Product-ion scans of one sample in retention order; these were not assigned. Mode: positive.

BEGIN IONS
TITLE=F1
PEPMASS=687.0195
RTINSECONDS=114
167.023 23
229.019 12
247.935 12
351.724 12
351.964 14
376.726 20
377.017 39
397.042 12
477.986 14
484.555 12
510.471 12
518.002 16
540.012 13
543.887 13
588.974 20
602.017 23
622.028 100
640.998 21
641.501 31
644.019 13
662.031 13
667.007 42
END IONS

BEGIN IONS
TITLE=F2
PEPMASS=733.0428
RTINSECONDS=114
100.982 15
149.015 32
163.973 15
167.025 17
189.010 15
218.951 19
233.045 18
376.967 27
377.013 45
377.203 19
419.017 14
467.037 17
475.099 21
493.112 17
516.363 18
551.416 17
562.007 15
621.465 17
622.039 100
627.082 15
644.008 38
727.355 17
END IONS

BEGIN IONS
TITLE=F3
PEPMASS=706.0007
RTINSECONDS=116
210.910 9
229.955 8
246.939 9
262.923 10
269.892 8
313.863 11
323.067 8
324.850 9
331.963 9
338.903 9
365.092 8
469.041 8
493.035 9
521.017 9
582.037 11
602.020 15
622.004 12
637.972 8
640.984 9
643.952 24
644.009 100
646.002 11
END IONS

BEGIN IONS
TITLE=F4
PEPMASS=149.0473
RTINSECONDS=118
104.011 59
122.026 100
127.039 66
131.007 76
END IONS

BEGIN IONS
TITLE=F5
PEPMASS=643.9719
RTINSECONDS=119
183.999 15
226.910 15
241.262 15
267.955 14
269.938 19
270.921 13
294.975 13
350.998 13
353.759 14
385.206 19
391.953 12
415.066 15
433.281 12
472.986 13
500.094 13
538.015 19
582.048 13
601.883 17
602.024 58
617.975 20
641.011 100
642.016 40
END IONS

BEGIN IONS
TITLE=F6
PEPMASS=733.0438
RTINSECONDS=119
149.010 30
170.992 18
179.022 16
195.997 14
197.963 13
309.004 13
374.998 17
377.017 17
385.426 17
473.898 17
532.998 18
547.114 18
569.064 14
582.000 31
602.027 30
603.045 19
622.036 100
641.037 15
643.996 24
644.028 16
683.236 13
697.999 14
END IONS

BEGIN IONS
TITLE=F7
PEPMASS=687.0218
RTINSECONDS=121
100.948 13
151.010 14
247.949 19
330.949 13
338.064 21
344.321 15
376.727 14
377.011 19
379.119 14
386.029 14
404.078 13
407.431 17
457.960 18
520.013 15
539.991 17
540.015 18
568.980 14
602.013 20
622.028 100
641.018 22
641.510 19
684.231 16
END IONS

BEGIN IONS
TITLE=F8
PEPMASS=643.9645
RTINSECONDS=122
147.092 13
156.995 8
171.013 8
185.963 14
186.965 8
246.051 8
246.924 8
320.991 8
322.120 8
385.223 9
406.478 9
455.992 19
477.347 9
496.009 10
539.014 8
541.996 12
555.167 8
602.021 63
603.025 9
640.996 100
641.510 18
641.992 8
END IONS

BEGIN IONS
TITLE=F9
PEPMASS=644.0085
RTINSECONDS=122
127.986 1
204.087 2
221.003 1
244.923 1
271.001 1
274.931 1
337.042 1
350.097 1
393.984 1
414.278 1
455.980 1
518.011 2
551.076 1
553.965 1
583.007 1
602.023 7
602.079 2
622.022 2
641.004 21
641.501 7
641.738 2
644.009 100
END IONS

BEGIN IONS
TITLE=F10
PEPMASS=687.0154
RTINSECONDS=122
149.018 17
167.020 21
174.076 19
193.113 32
246.980 21
296.142 20
309.953 19
351.965 34
377.022 33
404.866 20
413.980 20
433.987 19
540.005 24
554.047 23
558.025 34
568.826 17
590.819 19
622.029 100
623.036 20
623.286 17
641.005 52
668.793 20
END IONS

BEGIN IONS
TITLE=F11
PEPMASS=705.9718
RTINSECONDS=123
84.082 6
197.016 6
224.975 6
243.949 6
250.115 7
324.909 6
397.456 8
408.854 7
427.939 7
435.979 6
446.987 8
467.831 6
538.832 6
540.010 8
562.015 6
602.033 23
622.036 25
641.011 11
644.012 100
645.017 16
685.959 10
703.978 10
END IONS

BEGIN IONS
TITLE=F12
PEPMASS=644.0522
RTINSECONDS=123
205.957 7
298.990 7
328.997 8
359.250 6
367.940 7
380.946 7
435.104 6
439.265 6
444.046 8
455.993 8
470.102 6
485.519 7
538.006 9
582.939 6
601.963 7
602.020 43
603.057 6
639.971 8
640.745 8
641.005 100
641.173 6
641.510 13
END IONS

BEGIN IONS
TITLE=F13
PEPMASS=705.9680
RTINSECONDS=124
83.081 10
284.025 7
311.915 8
325.130 7
403.400 7
430.901 7
445.060 9
473.383 8
476.009 9
499.905 8
521.934 7
549.273 7
585.777 9
590.936 8
602.015 23
610.896 7
622.027 25
644.013 100
645.019 19
645.071 9
701.504 8
705.977 49
END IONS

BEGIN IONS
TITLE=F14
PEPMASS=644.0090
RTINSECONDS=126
219.075 1
248.920 2
260.128 2
322.024 1
337.107 1
348.102 2
393.974 2
505.667 2
536.936 2
540.009 2
559.655 1
582.023 2
587.072 1
599.948 1
602.023 9
637.971 2
640.313 1
641.000 17
641.508 11
641.748 2
642.004 4
644.012 100
END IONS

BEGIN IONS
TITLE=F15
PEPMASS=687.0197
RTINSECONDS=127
149.011 36
167.024 37
311.971 30
331.952 18
361.024 18
376.439 26
377.015 21
413.084 17
434.883 17
460.162 18
519.997 17
521.865 19
540.009 35
591.354 18
602.008 32
602.040 47
622.031 100
623.040 27
640.983 40
666.003 18
666.997 22
668.536 24
END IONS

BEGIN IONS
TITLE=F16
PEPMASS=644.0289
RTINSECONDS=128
204.255 12
225.962 10
228.979 11
236.905 13
244.912 12
247.933 11
292.993 13
321.934 12
367.051 14
387.232 11
393.821 13
414.990 11
415.976 11
538.902 14
540.001 11
582.010 11
597.885 13
602.020 40
622.018 11
641.003 100
641.502 20
642.313 15
END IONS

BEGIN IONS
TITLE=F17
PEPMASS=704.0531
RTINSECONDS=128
135.005 9
245.109 6
323.698 8
338.838 5
346.985 5
348.139 5
351.185 5
351.954 8
477.986 7
492.376 5
506.572 5
602.037 8
620.661 5
622.021 9
629.120 5
640.978 5
644.012 100
644.191 5
645.005 20
653.488 5
688.888 5
697.979 7
END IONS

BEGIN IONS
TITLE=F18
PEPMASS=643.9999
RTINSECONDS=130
258.001 24
309.988 21
327.993 15
331.664 16
333.055 18
371.129 14
393.966 17
449.508 21
492.749 18
518.002 16
518.886 14
540.018 14
541.368 17
562.010 26
582.019 18
598.362 14
602.016 91
616.156 17
617.970 20
640.999 100
641.250 19
641.494 22
END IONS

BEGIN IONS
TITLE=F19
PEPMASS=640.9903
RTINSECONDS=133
149.057 31
204.977 46
234.938 25
244.921 31
307.961 40
309.968 29
314.708 44
315.965 28
370.014 26
372.935 31
455.180 26
476.977 28
498.008 25
518.028 31
568.913 25
574.215 25
582.016 41
583.772 26
602.028 100
631.500 28
637.564 36
637.977 28
END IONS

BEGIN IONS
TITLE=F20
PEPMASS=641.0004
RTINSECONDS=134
132.103 8
149.063 8
185.050 10
185.949 10
228.918 7
246.921 11
261.803 8
269.121 8
291.002 7
311.949 10
323.247 7
334.199 8
339.099 9
369.019 8
417.935 8
506.010 9
526.455 11
540.014 10
602.016 22
602.044 20
639.327 8
641.007 100
END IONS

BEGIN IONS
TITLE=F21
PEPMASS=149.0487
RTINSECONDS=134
90.978 26
98.018 26
105.034 100
126.044 46
126.995 30
130.083 36
131.000 31
146.016 41
END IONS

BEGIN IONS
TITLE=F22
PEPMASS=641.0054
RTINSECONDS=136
139.052 7
234.830 7
235.113 14
248.941 8
309.954 8
313.208 7
325.981 9
373.974 8
374.301 8
393.978 8
431.154 8
451.143 13
506.972 7
521.007 9
528.554 7
535.882 9
539.119 11
540.017 8
567.909 9
602.012 44
604.054 11
641.002 100
END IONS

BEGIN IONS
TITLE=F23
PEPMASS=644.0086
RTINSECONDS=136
149.008 2
196.017 2
339.209 3
341.069 2
456.085 2
459.473 3
531.162 2
532.919 3
542.000 4
554.897 2
562.012 2
582.014 4
602.026 8
603.039 2
603.473 2
609.317 2
622.046 3
637.977 4
641.000 33
641.503 9
642.009 4
644.011 100
END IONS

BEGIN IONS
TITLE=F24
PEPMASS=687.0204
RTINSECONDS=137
167.023 20
226.084 18
226.888 17
291.946 15
298.962 17
313.212 17
325.041 17
327.927 15
377.022 51
397.030 40
540.008 17
569.118 18
582.018 27
602.023 19
622.030 100
636.997 16
640.985 58
657.967 15
666.997 20
668.999 15
677.974 15
685.336 15
END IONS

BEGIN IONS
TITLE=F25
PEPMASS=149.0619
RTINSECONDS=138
88.010 4
88.952 5
98.003 4
105.033 7
122.020 9
128.019 5
130.087 4
131.090 6
143.993 7
149.060 100
END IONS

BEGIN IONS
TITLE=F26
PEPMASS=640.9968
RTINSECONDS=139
86.096 6
168.066 6
247.929 7
279.318 7
285.027 7
300.999 7
328.124 6
339.666 6
364.843 6
393.987 9
472.187 7
518.003 8
579.160 6
582.022 7
583.011 12
601.946 8
602.030 41
604.405 9
604.465 7
605.078 6
622.021 9
641.005 100
END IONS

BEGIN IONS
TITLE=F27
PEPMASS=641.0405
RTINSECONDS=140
136.077 20
224.958 22
269.938 22
304.144 23
311.300 25
314.028 33
328.746 23
334.098 20
391.085 22
394.423 24
436.985 22
447.050 22
451.052 22
474.701 22
487.548 25
523.997 25
540.002 24
564.165 22
583.005 22
597.188 22
602.018 100
622.030 23
END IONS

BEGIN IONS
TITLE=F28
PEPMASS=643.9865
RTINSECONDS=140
245.943 13
254.926 13
331.998 13
355.877 19
438.995 15
459.851 15
477.949 13
518.004 18
526.177 17
538.008 26
538.042 14
545.687 16
562.007 24
562.986 13
582.015 35
585.001 13
602.011 42
603.030 31
605.473 13
617.980 13
641.002 100
641.501 18
END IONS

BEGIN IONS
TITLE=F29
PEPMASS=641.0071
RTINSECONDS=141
154.824 5
158.078 6
203.004 5
216.888 5
249.980 7
250.202 5
268.952 5
437.986 5
463.122 6
506.435 6
514.764 5
525.196 5
534.144 6
537.939 5
562.004 15
602.020 46
617.974 9
622.039 7
631.505 6
633.534 6
637.359 6
641.004 100
END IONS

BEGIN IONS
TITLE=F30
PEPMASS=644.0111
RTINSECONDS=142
116.072 2
149.014 2
247.931 3
282.180 2
350.050 2
371.965 2
439.742 2
455.988 2
478.123 2
500.152 2
507.956 2
527.519 2
558.983 2
582.004 2
582.932 2
602.020 14
602.068 2
640.331 2
641.010 20
641.326 3
641.506 8
644.012 100
END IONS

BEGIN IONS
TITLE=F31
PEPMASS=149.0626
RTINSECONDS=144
90.897 3
104.012 5
105.014 5
105.035 10
120.021 4
130.006 6
130.089 4
131.008 4
133.999 7
144.986 5
149.059 100
END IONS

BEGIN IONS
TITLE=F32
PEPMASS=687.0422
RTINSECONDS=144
131.003 25
268.963 13
329.965 22
339.379 13
377.020 19
386.024 29
501.995 13
509.143 15
540.000 16
562.014 12
568.358 14
602.032 18
609.045 13
622.035 100
623.037 15
641.002 25
641.528 23
642.017 17
643.822 13
658.000 14
663.344 15
684.235 17
END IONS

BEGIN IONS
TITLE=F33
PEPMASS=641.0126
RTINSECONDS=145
87.098 23
202.060 21
212.910 37
221.940 25
232.987 30
249.964 21
250.012 21
267.940 20
326.023 21
459.098 21
491.209 22
515.176 33
539.026 21
540.003 32
572.085 21
601.971 34
602.023 100
617.978 21
622.036 31
629.789 24
637.965 29
639.482 27
END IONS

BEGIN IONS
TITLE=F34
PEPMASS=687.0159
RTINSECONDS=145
112.995 19
131.002 42
159.006 16
228.010 19
328.987 42
377.020 47
378.010 18
386.022 26
407.029 16
484.809 19
568.492 18
589.575 21
602.080 15
614.413 18
622.029 100
623.029 28
627.479 15
640.996 46
641.520 20
642.000 15
650.019 26
650.508 16
END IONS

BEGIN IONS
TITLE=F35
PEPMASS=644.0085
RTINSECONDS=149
135.008 2
140.004 1
185.951 1
232.209 1
246.923 1
254.931 2
329.025 2
337.209 1
343.091 2
362.012 1
433.989 1
440.021 2
450.346 2
457.174 2
602.021 9
622.024 2
640.751 2
641.008 22
641.456 1
641.500 6
641.999 2
644.012 100
END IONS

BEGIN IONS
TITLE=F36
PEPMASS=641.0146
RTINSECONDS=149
207.060 12
209.193 14
222.117 13
243.934 12
274.181 13
298.090 11
298.968 14
299.030 12
331.009 14
337.110 16
405.164 11
420.990 12
479.978 15
498.019 11
504.969 11
538.016 19
582.019 11
602.022 38
603.042 17
615.942 11
622.027 13
641.009 100
END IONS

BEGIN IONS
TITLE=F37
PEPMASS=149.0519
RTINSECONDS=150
88.074 24
90.906 19
102.967 29
104.977 21
105.037 100
107.083 19
120.988 22
122.019 36
130.089 27
137.054 29
END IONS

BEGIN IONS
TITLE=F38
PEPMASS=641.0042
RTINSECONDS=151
168.122 6
179.005 6
187.142 5
270.981 6
308.916 6
331.944 8
376.187 5
393.978 9
449.051 10
468.497 8
477.651 7
485.855 6
498.004 7
518.013 5
542.005 8
562.011 7
582.009 7
583.018 7
602.026 47
603.042 9
622.020 6
641.005 100
END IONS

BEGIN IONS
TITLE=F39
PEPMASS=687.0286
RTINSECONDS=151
131.001 20
184.975 20
227.098 19
247.926 19
250.933 20
314.043 20
330.017 22
368.406 20
377.025 30
397.049 32
484.812 21
520.024 19
540.008 37
544.851 18
583.312 23
584.907 20
585.885 18
602.022 61
622.022 100
641.499 38
650.514 18
667.002 31
END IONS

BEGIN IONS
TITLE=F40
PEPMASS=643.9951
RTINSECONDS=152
248.909 19
270.007 20
290.928 28
316.874 19
351.958 21
359.109 21
401.423 25
443.670 22
451.008 25
489.029 26
496.806 27
518.006 42
557.748 23
562.013 25
582.023 27
602.026 76
603.033 29
617.969 31
622.012 30
640.997 100
641.042 33
641.499 36
END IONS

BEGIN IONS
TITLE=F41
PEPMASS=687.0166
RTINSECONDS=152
131.000 46
149.016 29
149.057 30
156.081 23
263.084 24
313.072 21
321.208 21
328.098 22
377.020 83
413.462 27
415.961 21
475.999 22
484.119 25
540.011 32
556.631 25
569.609 23
604.986 21
622.024 100
622.989 21
623.034 25
641.002 79
667.001 36
END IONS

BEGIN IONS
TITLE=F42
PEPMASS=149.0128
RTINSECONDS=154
105.023 69
105.034 100
131.928 60
131.980 60
END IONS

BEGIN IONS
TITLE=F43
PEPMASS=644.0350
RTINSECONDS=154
201.789 11
285.942 11
309.281 10
318.000 13
334.093 13
351.689 11
372.020 11
407.975 11
477.991 11
529.956 10
562.019 21
601.891 11
602.023 60
604.254 10
619.401 11
623.830 11
631.511 10
637.997 11
640.939 11
641.000 100
641.503 30
642.505 10
END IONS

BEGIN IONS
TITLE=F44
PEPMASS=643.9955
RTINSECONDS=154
249.092 24
250.137 18
268.058 18
288.833 17
292.947 17
337.204 21
393.978 17
395.973 17
474.000 23
518.024 24
520.001 21
540.004 27
602.022 77
603.034 17
606.506 21
620.920 18
621.830 23
637.948 23
637.978 21
641.004 100
641.506 33
642.328 30
END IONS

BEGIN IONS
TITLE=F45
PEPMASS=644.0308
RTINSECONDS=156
216.082 7
274.117 11
294.948 9
308.107 8
324.937 7
326.978 7
353.200 6
407.008 6
511.743 8
547.887 11
552.803 9
562.005 12
580.995 7
584.928 7
600.270 7
602.022 37
617.968 7
623.041 10
639.794 8
641.004 100
641.509 20
642.001 9
END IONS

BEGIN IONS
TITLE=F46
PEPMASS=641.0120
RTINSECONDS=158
102.058 6
208.965 7
226.976 5
255.965 8
270.940 5
304.001 5
316.958 5
325.971 5
337.835 5
392.889 7
453.936 6
459.986 8
463.929 5
478.915 5
534.489 7
542.005 6
558.278 5
602.014 23
605.428 5
617.987 5
621.981 5
641.004 100
END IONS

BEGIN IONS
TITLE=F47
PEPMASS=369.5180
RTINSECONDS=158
110.073 95
111.073 47
118.085 67
118.989 78
147.070 56
199.021 53
204.975 100
209.968 58
211.840 49
231.105 51
233.073 55
247.079 51
254.930 45
280.985 64
298.998 49
311.938 47
318.913 58
319.691 58
329.122 51
348.678 71
349.219 51
351.976 47
END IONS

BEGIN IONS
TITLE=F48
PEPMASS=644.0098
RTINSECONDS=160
86.098 4
292.963 5
391.029 3
404.313 4
408.946 4
434.384 4
437.998 5
475.501 3
509.488 5
538.011 3
539.033 4
540.009 6
542.004 5
576.934 4
581.971 4
602.024 32
610.907 5
632.737 4
641.008 39
641.511 9
641.663 4
644.009 100
END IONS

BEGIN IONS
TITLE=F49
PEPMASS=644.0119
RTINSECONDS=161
247.933 2
292.952 2
374.910 2
430.118 2
439.981 2
485.653 2
517.948 2
541.000 2
563.102 2
567.877 2
569.306 2
576.768 2
602.026 8
621.092 2
632.782 2
640.453 2
641.008 17
641.511 4
641.767 2
641.931 2
641.990 2
644.011 100
END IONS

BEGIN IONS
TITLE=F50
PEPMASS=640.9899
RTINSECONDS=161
86.097 17
138.992 23
212.145 18
229.950 17
287.949 17
311.953 18
322.082 20
329.955 28
337.105 26
339.217 18
377.147 18
393.973 21
460.993 18
501.998 26
517.498 21
552.275 23
561.956 20
582.004 24
582.024 27
602.020 100
622.037 21
634.804 19
END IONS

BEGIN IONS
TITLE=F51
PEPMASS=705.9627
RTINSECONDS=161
84.910 11
112.050 9
309.940 7
339.106 7
355.090 7
388.971 6
392.076 7
399.946 11
443.891 6
503.420 7
509.242 9
524.847 6
534.203 6
582.026 11
586.769 6
602.025 14
640.981 8
641.496 6
643.956 17
644.012 100
645.016 21
646.011 9
END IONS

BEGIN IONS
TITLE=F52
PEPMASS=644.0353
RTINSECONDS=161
134.063 7
228.935 6
235.971 7
319.200 7
332.075 7
332.785 6
498.865 6
501.978 6
539.994 8
541.998 8
543.161 6
571.479 7
599.936 7
602.019 42
603.036 15
617.979 8
640.917 8
641.003 100
641.502 26
641.767 6
641.831 7
641.992 8
END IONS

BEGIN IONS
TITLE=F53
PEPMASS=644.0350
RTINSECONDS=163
127.002 17
259.029 14
278.847 19
285.121 16
287.989 28
288.929 15
336.256 19
343.198 17
365.146 19
504.968 16
517.556 17
519.656 20
574.138 24
582.015 17
587.260 14
592.196 14
602.023 86
603.022 44
626.017 14
641.004 100
641.517 32
642.012 21
END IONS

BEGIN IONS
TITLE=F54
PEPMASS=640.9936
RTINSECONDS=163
120.080 22
222.930 30
263.951 21
289.997 23
316.989 26
317.681 33
320.006 38
331.201 24
355.112 22
393.969 35
398.153 22
401.072 28
420.878 22
423.206 24
484.095 23
519.981 27
540.010 21
573.270 23
602.002 30
602.045 60
637.970 27
640.996 100
END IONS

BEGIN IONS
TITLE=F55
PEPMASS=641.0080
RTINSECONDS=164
221.116 9
265.981 16
284.041 7
321.039 9
409.050 7
416.959 7
435.990 7
436.987 8
473.179 7
474.544 10
477.764 7
508.857 8
515.413 13
542.009 9
550.478 7
602.027 30
603.017 11
622.042 8
623.029 13
628.556 7
638.533 8
641.002 100
END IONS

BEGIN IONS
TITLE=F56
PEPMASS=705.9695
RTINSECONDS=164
129.106 10
217.083 10
225.086 8
301.007 8
303.008 10
420.465 9
438.073 15
447.190 7
472.995 8
515.009 8
540.004 7
552.814 10
569.960 10
590.389 7
600.813 10
602.018 9
624.220 12
644.012 100
645.003 22
663.982 11
694.101 8
705.975 27
END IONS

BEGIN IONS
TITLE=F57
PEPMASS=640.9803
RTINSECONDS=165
136.062 24
180.096 24
204.960 25
243.909 25
245.933 31
247.931 25
291.840 25
291.942 25
371.974 34
373.968 24
383.930 35
422.671 29
485.225 30
517.989 39
582.018 53
584.049 25
584.768 25
596.010 27
597.952 29
602.011 100
603.034 28
619.961 24
END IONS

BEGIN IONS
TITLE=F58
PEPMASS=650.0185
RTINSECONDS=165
86.095 8
192.072 9
270.140 9
306.050 9
311.920 8
337.105 100
338.029 8
338.089 7
339.226 18
348.040 9
356.993 7
386.928 10
447.864 11
468.490 10
493.044 13
506.209 9
526.085 10
551.196 11
587.099 7
592.963 7
593.906 11
622.028 9
END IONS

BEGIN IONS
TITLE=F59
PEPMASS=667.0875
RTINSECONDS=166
144.067 7
198.082 7
221.030 6
235.063 7
248.915 10
262.957 9
263.941 7
333.943 8
337.098 7
354.027 7
393.159 7
413.965 16
455.991 7
477.989 10
484.355 7
485.227 7
540.008 17
621.967 13
622.029 100
623.016 13
632.484 7
634.138 7
END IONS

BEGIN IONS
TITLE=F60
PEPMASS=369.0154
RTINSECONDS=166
123.121 67
148.117 65
180.957 76
181.105 80
192.961 63
194.972 67
197.084 52
211.998 61
223.150 54
246.142 67
247.108 63
247.933 100
269.941 57
271.938 57
272.047 72
291.943 52
306.989 80
329.163 70
349.006 57
355.954 65
358.003 72
360.087 59
END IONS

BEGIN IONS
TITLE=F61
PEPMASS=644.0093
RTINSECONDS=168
112.993 2
227.137 2
265.947 2
280.929 3
290.926 2
304.852 2
411.868 2
435.999 2
491.688 2
498.998 3
516.155 2
516.281 2
570.296 2
597.974 2
602.021 10
622.033 3
624.348 2
640.951 3
641.003 18
641.505 5
642.003 4
644.014 100
END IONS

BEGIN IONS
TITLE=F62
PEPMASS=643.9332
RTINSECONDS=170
112.994 8
269.932 8
275.129 8
291.930 7
296.835 8
388.115 8
413.970 12
428.234 8
469.204 7
530.635 8
535.779 8
538.024 8
542.011 10
556.586 9
582.016 13
602.019 39
610.963 8
637.206 8
641.003 100
641.083 10
641.284 8
641.502 10
END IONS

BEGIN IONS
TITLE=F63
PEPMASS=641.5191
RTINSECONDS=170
212.918 18
230.925 20
238.016 20
269.985 20
270.922 25
325.101 18
331.957 29
333.241 18
351.975 29
396.932 17
440.412 18
464.942 18
517.106 22
526.095 19
529.505 20
562.015 25
582.023 18
602.028 100
606.247 20
622.015 25
637.965 22
639.314 18
END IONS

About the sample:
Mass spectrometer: impact
Study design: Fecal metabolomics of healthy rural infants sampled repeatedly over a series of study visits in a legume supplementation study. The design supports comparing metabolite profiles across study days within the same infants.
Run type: blank
Method: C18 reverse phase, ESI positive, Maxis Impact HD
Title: Malawi Legume Study
Accession: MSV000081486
